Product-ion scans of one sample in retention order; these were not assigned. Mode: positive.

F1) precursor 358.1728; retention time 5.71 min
97.0292,468
109.0986,326
130.9995,754
147.0278,470
156.0375,401
158.9999,401
196.1140,843
200.0452,342
217.0371,515
219.0548,353
228.0600,854
237.0644,523
268.1304,353
275.0416,362
277.1361,852
293.0551,999
311.0660,401
317.1812,479

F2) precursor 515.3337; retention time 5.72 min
73.0245,70
107.0832,68
123.0820,80
133.1004,68
135.1148,116
145.0998,101
149.1321,176
163.1446,106
173.1275,88
184.0725,999
187.1501,75
243.2006,87
261.2190,454
262.2211,161
324.0911,69
335.2576,119
342.2235,71
399.0568,74

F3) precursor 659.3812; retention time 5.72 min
165.0483,109
213.0724,110
261.2198,94
299.1102,124
321.0528,84
381.1443,195
382.1577,117
385.1423,227
406.1729,92
451.8007,84
467.1925,176
471.1801,87
521.8564,112
553.2138,141
553.2441,167
553.7170,86
657.2750,999
657.3607,144

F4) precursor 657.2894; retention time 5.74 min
213.0720,316
281.1013,381
282.1652,248
295.1194,580
299.1083,273
300.1100,305
381.1536,999
382.1505,256
385.1491,902
386.1427,227
467.1938,735
469.1674,235
471.1799,753
472.1878,400
553.2206,573
554.2185,243
557.2211,232
558.2322,230

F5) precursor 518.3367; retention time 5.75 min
104.1049,182
107.9624,62
137.1407,58
146.9816,114
181.0298,54
184.0723,999
185.0788,101
240.0930,81
261.2361,52
262.2256,67
311.2576,201
312.3125,55
346.1487,55
429.2507,102
452.2073,54
457.2310,56
458.2312,124
500.3062,55

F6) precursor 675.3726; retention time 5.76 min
113.0945,423
135.1157,402
158.9614,368
173.1168,354
201.1614,361
261.2225,999
343.1113,382
346.1779,513
353.2791,389
405.2188,437
481.2379,604
515.3145,396
516.7993,375
540.2968,590
559.7935,368
578.3802,354
651.9761,396
673.2664,597

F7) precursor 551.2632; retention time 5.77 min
146.9858,151
155.0106,204
158.9614,155
249.0030,127
262.9276,137
307.2226,134
325.2358,999
326.2398,315
327.2437,144
339.2147,130
340.8956,127
341.0566,139
372.9409,134
402.0161,144
410.0929,181
422.8498,132
481.2426,190
549.2908,137

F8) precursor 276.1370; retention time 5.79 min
96.0145,189
105.0673,151
112.9909,226
118.0280,219
119.0138,184
119.0872,167
131.0010,999
131.0817,139
147.0277,350
149.0122,308
156.0347,976
158.9953,189
184.0721,156
191.0245,220
191.0414,134
203.0209,250
209.0192,142
233.0320,231

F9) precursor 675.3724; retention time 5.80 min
104.1084,688
132.9821,636
181.0673,727
216.9305,623
226.9544,623
232.1406,792
244.2105,688
263.9128,597
271.9984,999
327.9364,921
335.2679,740
353.2458,688
367.1947,831
424.9072,688
437.1976,636
481.2300,857
517.0850,688
540.3206,649

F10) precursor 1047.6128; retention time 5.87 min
535.2165,42
535.2874,999
536.2903,506
537.2913,101

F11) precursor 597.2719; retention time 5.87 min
135.1158,205
158.9959,536
199.0267,255
219.0141,347
237.0371,275
275.0445,497
293.0547,999
311.0651,278
315.1626,982
316.1622,383
333.1709,311
337.2771,358
373.2278,216
375.2533,352
417.2537,214
551.2506,314
552.2613,344
597.2664,377

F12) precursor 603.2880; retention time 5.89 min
198.9570,191
214.9792,186
230.9952,150
262.9302,161
279.0307,169
337.1209,147
375.2462,999
376.2509,333
377.2518,175
400.6720,161
425.8872,153
535.2866,472
536.2831,252
537.2923,180
539.2797,147
600.2744,230
601.2388,180
601.3135,169

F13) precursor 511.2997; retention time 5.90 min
135.1181,621
149.1339,621
185.0389,634
200.9527,767
220.9392,694
232.2164,719
234.1340,719
259.2057,999
260.0921,694
264.1358,853
280.1561,682
293.0563,634
309.1024,767
350.2336,621
405.7882,780
423.2963,621
450.2244,743
471.3099,780

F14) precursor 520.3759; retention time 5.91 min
98.9838,380
104.1075,465
123.0754,442
145.1048,457
155.0836,442
174.9548,449
184.0142,364
184.0721,697
209.1083,457
236.1498,999
258.1059,488
263.1631,511
264.1391,527
272.1363,573
276.1347,550
378.2949,395
384.2250,403
459.2556,496

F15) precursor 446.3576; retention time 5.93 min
97.0313,661
135.1136,417
144.1073,464
146.9837,448
155.1036,401
158.9542,370
162.1137,448
173.0779,346
221.0571,708
221.1604,440
230.9023,432
232.9299,731
236.1493,999
285.2411,448
299.2489,409
309.1868,346
362.7390,511
393.1162,354

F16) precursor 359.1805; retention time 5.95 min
93.0713,288
107.0834,313
147.0293,328
154.0249,230
156.0336,362
185.0149,218
203.0245,444
219.0573,349
228.0585,512
235.1161,218
245.0732,211
251.1138,208
263.2431,221
278.1469,999
280.1667,254
293.0528,530
311.0633,610
359.1778,723

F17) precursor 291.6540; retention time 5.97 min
104.1062,474
105.0009,160
112.9905,123
124.9977,310
136.9278,149
162.9479,239
165.0963,135
180.9565,247
181.0260,221
184.0723,999
185.0725,206
192.9539,226
198.9669,236
222.0193,137
224.1090,134
240.0991,209
246.0520,140
253.1060,195

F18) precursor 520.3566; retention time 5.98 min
104.1092,33
125.0000,40
144.0999,53
184.0727,663
185.0763,77
236.1474,45
520.3636,999

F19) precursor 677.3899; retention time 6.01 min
208.0534,646
264.2296,646
325.1666,621
345.2049,634
347.0674,597
365.0544,572
370.8725,634
390.0006,536
424.8291,536
483.2665,536
510.1972,548
537.3059,999
538.3152,621
543.3184,731
566.3251,572
629.1795,548
633.3248,755
675.4017,548

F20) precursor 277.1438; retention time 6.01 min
95.0836,141
100.9897,193
125.0194,144
127.0302,161
131.0007,845
134.9909,189
147.0284,291
149.0117,416
156.0354,999
164.9845,169
179.0190,161
180.9541,186
184.0710,240
191.0218,290
206.9382,148
210.9681,244
212.9438,165
233.0303,255

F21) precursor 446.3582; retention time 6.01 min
107.9664,173
165.1712,133
178.0111,136
231.9920,136
236.1481,999
244.9636,203
253.1832,170
256.2324,179
285.2374,154
289.1886,182
301.9295,173
321.1849,154
337.1581,185
343.1889,160
375.1852,188
428.3427,602
429.3339,151
446.3523,630

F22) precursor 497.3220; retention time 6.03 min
91.0527,341
104.1055,293
105.0723,327
122.1059,255
144.1002,255
145.1032,288
151.1507,370
159.1146,259
163.1516,298
175.0786,255
185.0768,269
198.9546,264
236.1490,999
288.9754,269
375.2046,274
378.2044,283
407.1685,264
436.1972,370

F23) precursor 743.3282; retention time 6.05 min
157.1019,524
265.0443,491
293.2084,532
350.8944,500
369.1979,556
381.1527,951
385.1470,830
467.1941,838
468.1889,475
471.1913,894
473.1805,491
542.3092,741
553.2233,580
557.2295,999
639.2489,604
640.2609,475
695.2592,564
725.0640,604

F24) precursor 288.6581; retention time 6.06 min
104.1055,528
105.0685,338
112.9896,376
119.0827,202
124.9979,193
129.0701,228
130.9946,199
145.0997,177
156.0311,225
161.0730,187
162.9464,319
172.9349,180
184.0730,999
210.9654,174
240.0257,354
240.1009,269
259.1065,190
276.9992,205

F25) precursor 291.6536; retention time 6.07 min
95.0823,153
97.0631,180
104.1067,462
112.9888,269
124.9995,326
136.9282,349
158.0339,155
162.9459,415
163.0275,162
163.0494,178
184.0714,999
192.9528,215
198.9682,200
210.9664,202
236.9864,215
240.0968,293
244.0604,164
254.9940,191

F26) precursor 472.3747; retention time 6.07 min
104.1031,181
121.1003,119
125.0925,137
169.9883,140
200.1319,128
236.1467,999
237.1506,239
245.1529,117
259.0876,134
285.1540,143
289.0929,149
300.2606,149
346.8958,122
367.3078,125
410.2773,186
447.1918,181
454.3433,140
455.3556,184

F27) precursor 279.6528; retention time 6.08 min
94.0218,264
112.0321,226
114.9980,229
128.0209,213
130.9999,999
135.1177,226
140.9858,222
143.9991,300
146.9927,248
147.0290,390
149.0106,390
156.0359,319
158.0339,226
191.0223,232
201.0071,255
217.0365,335
239.1343,239
266.1669,239

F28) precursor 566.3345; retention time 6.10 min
104.1076,637
146.9781,218
184.0746,503
242.9336,214
289.9096,294
293.0560,205
333.1644,238
343.1517,197
351.0083,238
447.1697,290
449.2068,254
464.3273,250
468.1089,242
503.2260,238
507.2480,999
508.2487,717
544.3018,270
563.3284,222

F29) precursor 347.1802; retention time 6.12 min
110.9750,302
147.0303,257
156.0360,420
173.0117,314
177.0401,257
191.0243,334
206.9434,269
217.0403,318
228.0516,261
237.1088,269
241.0724,281
266.1419,485
275.1498,273
287.1568,269
293.0561,999
311.0638,404
323.2131,355
345.2077,881

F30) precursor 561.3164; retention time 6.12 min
104.1032,859
109.0275,439
109.1024,588
140.0667,476
158.9686,821
178.0345,616
184.0734,999
257.1181,429
267.1419,728
315.1916,476
318.9302,457
333.1965,429
373.2207,429
385.1060,588
398.8730,485
400.2527,439
447.2595,429
467.1913,439

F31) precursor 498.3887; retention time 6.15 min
184.0725,999
210.9336,221
220.9704,187
221.8588,191
236.1465,202
240.0941,202
245.1470,217
263.2240,214
273.1860,256
290.1704,191
337.2817,225
343.1736,187
353.9041,206
392.3065,240
408.2720,378
443.2451,195
494.2255,240
496.3648,206

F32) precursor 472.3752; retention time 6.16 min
130.0855,101
162.1059,103
172.8499,124
184.0654,101
200.1184,108
201.0542,103
210.9693,199
236.1477,999
237.1482,242
243.1261,99
283.1754,101
299.2794,120
303.2308,106
378.9996,103
382.8606,101
410.3654,110
454.3545,579
455.3587,166

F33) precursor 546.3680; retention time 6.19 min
98.9838,74
104.1065,92
125.0042,79
132.9982,71
183.0679,83
184.0731,999
184.1031,152
185.0751,96
201.1673,84
279.1345,73
281.1330,70
283.1176,76
289.1520,82
305.0709,76
309.1901,79
324.9016,87
385.7324,75
473.1989,250

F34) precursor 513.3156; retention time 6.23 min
104.1075,814
107.9675,685
123.1173,742
135.1181,699
166.0778,899
173.0828,871
185.1254,899
219.1108,842
228.0709,999
243.0548,742
244.2197,771
268.9478,714
284.8659,714
339.2735,856
363.2693,714
365.2102,742
423.1201,699
429.7740,957

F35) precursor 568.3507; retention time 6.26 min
104.1065,369
146.9793,122
171.1171,70
184.0794,119
244.3040,70
246.9803,80
251.2302,74
331.2317,86
345.2090,70
363.2918,181
392.9583,72
418.9186,82
507.3114,73
509.2652,999
510.2621,194
511.2733,191
513.3134,70
546.3292,84

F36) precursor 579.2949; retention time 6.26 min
212.9815,85
230.9926,202
249.0064,109
266.9999,46
313.2699,42
323.0276,51
341.0475,90
342.0625,61
353.2663,999
354.2691,201
355.2721,51
384.2683,46
445.2941,49
561.2712,47

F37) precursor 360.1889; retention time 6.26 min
147.0310,269
156.0361,390
161.0234,196
165.1611,202
173.0281,193
183.0034,202
201.0052,191
219.0459,248
228.0550,404
237.0624,231
275.0433,188
279.1555,999
279.2710,196
293.0542,396
309.1552,196
311.0679,309
331.2245,193
351.1711,188

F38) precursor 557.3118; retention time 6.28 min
95.0942,98
162.9609,107
191.0096,99
196.0080,98
196.0708,106
221.2281,118
239.2354,783
240.2384,200
257.2500,288
258.2468,135
275.2592,147
276.2522,102
289.1499,110
313.2738,999
314.2803,298
315.2736,101
497.2720,117
555.2643,162

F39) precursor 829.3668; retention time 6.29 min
186.1368,481
226.9512,443
229.0999,424
381.1490,999
461.2663,424
471.1818,424
537.3134,660
544.3624,490
601.2949,462
601.7976,500
628.1113,481
639.2571,745
644.7852,433
703.3932,641
725.3356,500
735.1929,500
743.8252,481
769.6213,471

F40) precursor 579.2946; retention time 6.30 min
115.0335,50
189.1735,40
230.9940,59
249.0031,131
341.0512,85
343.0516,58
353.2637,999
354.2702,232
395.2638,47
481.3193,60
497.1982,41
543.2798,40

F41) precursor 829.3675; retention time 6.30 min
119.0829,999
226.9510,861
259.1198,844
383.1674,809
388.2447,775
389.2178,999
435.1906,775
465.2490,775
506.2566,861
527.2201,930
539.3050,844
540.3289,792
595.2281,792
595.2621,792
604.3279,912
613.2454,878
679.1757,895
781.1132,775

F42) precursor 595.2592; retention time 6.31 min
143.0074,255
190.0724,435
264.9717,723
282.9782,999
295.1941,318
300.9796,355
313.2081,276
338.2104,280
339.2889,368
375.0879,255
435.1859,272
435.2000,364
527.2404,690
528.2333,385
529.2372,288
533.2568,347
535.2186,347
578.2450,422

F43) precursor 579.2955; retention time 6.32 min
230.9938,105
249.0037,147
341.0520,86
353.2659,999
354.2691,250

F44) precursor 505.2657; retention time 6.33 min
97.0626,121
97.1011,91
115.0390,73
176.9893,341
195.0034,999
210.9630,64
269.0396,152
311.2561,282
312.2677,82
313.2699,117
391.2004,64
412.1918,76
413.2012,109
414.2089,70
431.2133,174
432.2163,68
445.2645,71
503.3293,64

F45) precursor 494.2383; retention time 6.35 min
115.0271,46
141.1367,46
267.0801,57
270.0794,48
338.2083,281
339.2089,74
358.1906,55
374.1883,283
375.1908,57
376.1856,130
401.1684,58
412.2135,57
414.2322,46
434.2065,999
434.2659,47
435.2109,335
436.2088,381
437.2087,94

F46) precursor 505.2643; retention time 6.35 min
168.0825,146
176.9931,411
187.9695,120
195.0032,999
237.2116,111
245.0425,114
247.0467,144
251.0322,107
269.0390,131
277.1373,122
309.1421,125
311.2554,339
312.2650,120
313.2754,111
339.1649,109
351.2450,116
414.1976,120
438.2129,127

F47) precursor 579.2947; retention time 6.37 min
230.9921,104
249.0051,130
341.0508,105
353.2664,999
354.2682,391
355.2791,40
395.2769,66
445.2884,56
481.3174,41

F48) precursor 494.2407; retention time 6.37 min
111.1182,111
155.0864,117
164.1551,107
184.0821,161
207.0876,127
207.8731,111
237.0089,113
254.1411,109
258.1480,113
287.1520,148
338.2047,138
341.1759,138
374.1879,284
375.1784,136
434.2084,999
435.2104,194
436.2017,447
437.2105,123

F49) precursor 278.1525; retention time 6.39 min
95.0837,227
112.9875,142
123.1175,182
124.9920,122
129.0166,105
131.0011,841
134.9976,164
137.1367,111
147.0285,205
149.0132,179
156.0351,999
158.9988,155
161.1296,149
165.0390,167
177.0049,119
191.0180,226
203.0208,250
233.0305,111

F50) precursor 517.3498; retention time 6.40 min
95.0838,468
109.1005,299
111.0805,153
119.0852,247
121.1017,284
125.0953,166
135.0754,165
137.1357,225
147.1151,265
161.1312,353
177.1602,213
189.1655,160
245.2275,530
246.2352,250
263.2358,999
264.2393,322
337.2733,592
338.2759,224

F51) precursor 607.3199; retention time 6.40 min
104.1057,65
149.0273,64
180.9953,85
200.9503,63
203.0208,64
206.9931,63
279.0618,75
289.1452,68
293.0501,109
302.2069,86
323.1789,67
349.2442,68
404.1749,70
485.2559,71
539.2587,64
539.3222,999
540.3217,288
604.2698,126

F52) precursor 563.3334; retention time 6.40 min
104.1078,675
184.0716,729
206.0521,999
213.0846,878
285.0043,675
288.9185,716
289.1722,702
317.1572,675
339.0067,716
355.2205,702
367.1839,675
375.1822,729
375.2477,810
383.9254,689
430.8318,918
483.1494,810
535.2132,675
543.3149,743

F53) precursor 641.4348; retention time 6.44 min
151.0758,395
165.0902,427
173.1325,340
182.1243,276
183.1153,323
185.1365,363
203.1409,383
209.1334,427
221.1539,858
223.1381,268
225.1241,315
235.1313,293
263.1841,335
275.1735,276
277.1904,263
288.9246,415
549.3597,999
550.3623,599

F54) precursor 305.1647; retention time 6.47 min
104.1075,622
121.0963,489
131.0817,500
133.0325,455
136.9263,611
144.0951,644
169.0896,744
201.9470,511
210.1168,999
214.9504,633
216.1064,655
225.0991,544
225.1260,511
233.1544,455
234.1400,566
246.1300,722
266.1028,566
298.1409,588

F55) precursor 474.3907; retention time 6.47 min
124.1220,122
137.0963,124
144.0990,203
145.0547,118
149.1023,135
190.9794,126
201.1220,110
221.9362,168
229.1573,122
236.1486,999
236.1892,126
237.1503,249
344.0189,106
373.1756,108
399.2199,116
433.1846,108
456.3610,153
472.2651,106

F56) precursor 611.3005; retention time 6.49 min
173.0775,478
302.9094,512
304.8922,599
311.2760,452
336.2199,478
347.2235,425
357.1555,452
437.1625,443
455.1241,556
465.2422,512
527.2678,495
538.2611,999
550.2764,504
567.2402,478
568.3026,955
591.3185,460
592.7712,434
595.2645,443

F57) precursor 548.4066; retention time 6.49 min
104.1073,632
133.1039,322
144.1044,288
168.9294,277
184.0710,999
198.9829,327
236.1504,559
237.1534,519
245.2412,412
309.1938,282
374.2765,356
450.8543,282
461.1517,277
501.2003,316
530.3941,288
530.4396,277
531.3781,333
532.2976,265

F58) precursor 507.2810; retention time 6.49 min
124.9328,175
126.9406,190
138.1355,144
176.9920,875
195.0028,959
196.0015,197
269.0377,185
275.0301,139
313.2738,999
314.2760,314
415.2148,364
417.2324,164
426.3035,149
433.2435,250
434.2433,180
464.3186,250
465.2980,187
467.3111,202

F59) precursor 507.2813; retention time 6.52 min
176.9912,653
195.0024,999
213.0383,139
239.2369,151
240.1168,139
241.2469,153
269.0416,189
311.2543,172
313.2735,874
355.2733,144
415.2237,240
433.2298,214
464.3620,148
467.3150,278
468.2313,196
468.3159,219
485.3808,148
486.2112,151

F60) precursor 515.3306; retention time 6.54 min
104.1042,999
130.9997,782
151.0748,753
159.1046,883
163.1440,941
226.9525,854
233.9422,811
263.9191,898
311.0580,912
354.2601,738
377.1200,782
387.1877,927
408.1811,796
411.8079,782
447.2437,710
453.1555,695
497.1197,738
506.6566,666

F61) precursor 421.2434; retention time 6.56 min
120.9624,89
138.0437,108
141.0893,197
146.9805,800
147.9928,144
156.0293,292
203.0419,185
221.0538,477
222.0543,96
241.1775,82
247.0668,88
249.1704,88
266.1670,94
277.1255,115
321.1427,999
322.1495,158
331.2195,108
351.1792,91

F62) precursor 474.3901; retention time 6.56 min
131.0654,54
144.0994,87
161.1339,55
162.1131,73
163.1384,70
201.1666,60
236.1493,999
237.1539,157
237.2100,63
237.9216,60
313.2789,73
319.0546,53
369.3044,82
412.3682,58
423.1682,56
456.3641,154
457.2986,68
457.3642,118

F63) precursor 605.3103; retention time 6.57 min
133.0643,93
145.0975,117
148.9999,113
173.0379,100
226.9514,117
230.9909,202
249.0074,145
341.0427,154
354.0381,97
361.2645,102
379.2795,999
379.7351,102
380.2856,418
387.2101,113
394.2163,91
464.3136,89
486.1350,89
558.9638,93

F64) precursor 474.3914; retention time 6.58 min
124.1173,125
131.9898,111
165.0736,121
175.1492,109
217.1293,119
236.1079,107
236.1488,999
238.1538,115
240.1495,98
263.1302,115
285.1476,119
287.1001,98
300.9855,111
313.2831,145
345.1893,121
355.1813,103
384.2591,109
456.3710,149

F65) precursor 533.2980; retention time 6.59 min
97.1016,132
104.1050,126
122.0968,106
139.1097,112
147.1159,102
151.1479,112
176.9882,194
194.9502,120
195.0021,999
265.2425,94
269.0309,98
339.2863,591
339.3461,90
351.1943,150
359.2475,94
364.3048,92
379.2778,98
493.1595,92

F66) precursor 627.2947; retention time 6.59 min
104.1032,952
157.1022,890
225.1434,937
226.9507,687
239.0466,999
270.9811,843
288.9307,843
343.2029,765
354.8851,765
364.0465,843
419.2880,906
421.2422,796
444.0370,718
481.0192,718
518.7956,765
546.1831,718
589.2516,703
625.2769,734

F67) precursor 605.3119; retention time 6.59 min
238.1827,112
239.1205,99
248.9980,153
259.1102,125
277.1389,138
288.9240,99
305.0628,120
321.2484,99
341.0530,185
379.2803,999
379.3438,112
380.2799,142
421.2953,142
435.3070,103
461.2099,110
471.3217,135
602.2604,118
603.3696,127

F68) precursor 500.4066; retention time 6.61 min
144.1012,132
147.0317,51
162.1086,86
192.9538,57
198.9726,52
211.1161,50
236.1497,999
237.1514,145
239.1517,50
344.1961,52
373.2486,48
396.3263,50
399.2517,48
476.2003,63
482.3811,168
483.3901,148
484.3870,56
494.8857,56

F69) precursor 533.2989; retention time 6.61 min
107.0831,178
110.1049,181
147.1114,181
149.0999,215
149.1290,187
183.9305,202
184.0727,377
195.0009,999
195.0295,193
196.0074,205
249.1836,181
266.1482,184
275.1567,187
330.1347,239
339.2883,411
428.2858,211
446.1878,184
501.9681,196

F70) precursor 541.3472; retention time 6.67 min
138.1374,540
166.0673,450
174.0370,522
203.0504,513
214.9326,450
233.0841,585
259.0805,639
265.9660,504
301.0962,477
332.8337,540
340.2818,513
345.2117,477
379.2761,819
380.2826,468
437.9938,486
475.2229,459
483.3426,999
516.1746,477

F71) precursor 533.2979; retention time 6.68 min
107.0850,144
109.0983,127
176.9937,660
177.9976,119
195.0016,999
209.1309,149
233.0294,132
265.2504,194
269.0359,287
293.0455,129
339.2216,179
339.2870,852
340.2916,181
358.2224,132
362.2756,121
365.1830,125
441.2393,259
531.3585,129

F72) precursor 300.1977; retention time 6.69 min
98.0295,209
115.0777,231
123.0156,205
125.0170,221
131.0005,294
146.9808,234
147.0303,436
149.0063,370
156.0350,999
167.1437,196
191.0213,199
198.1214,215
217.0413,316
230.1129,202
232.1492,205
265.0191,196
294.0594,205
298.3477,357

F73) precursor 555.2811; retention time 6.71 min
139.0724,152
161.1267,124
198.9724,744
200.9513,171
254.8451,133
260.9367,129
262.9176,152
283.2256,168
286.8342,126
289.1512,213
293.1719,143
342.2823,164
463.2203,999
464.2254,243
465.2285,154
479.2799,140
522.3065,152
528.2453,157

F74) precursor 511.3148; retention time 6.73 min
98.9830,96
107.9703,71
155.0085,201
180.8900,78
224.9791,73
248.2351,88
265.2494,112
269.0222,91
293.0487,96
298.0611,75
339.2876,999
340.2919,300
343.2010,87
361.2309,84
387.2258,84
404.7894,75
467.2559,81
471.3474,80

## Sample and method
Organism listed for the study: Scleractinia
Mass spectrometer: maXis
Preparation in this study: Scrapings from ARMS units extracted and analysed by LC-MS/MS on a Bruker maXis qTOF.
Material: ARMS unit scrapings
Setting: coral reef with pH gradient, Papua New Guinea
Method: maXis qTOF LC-MS
Project: Papua New Guinea pH gradient ARMS
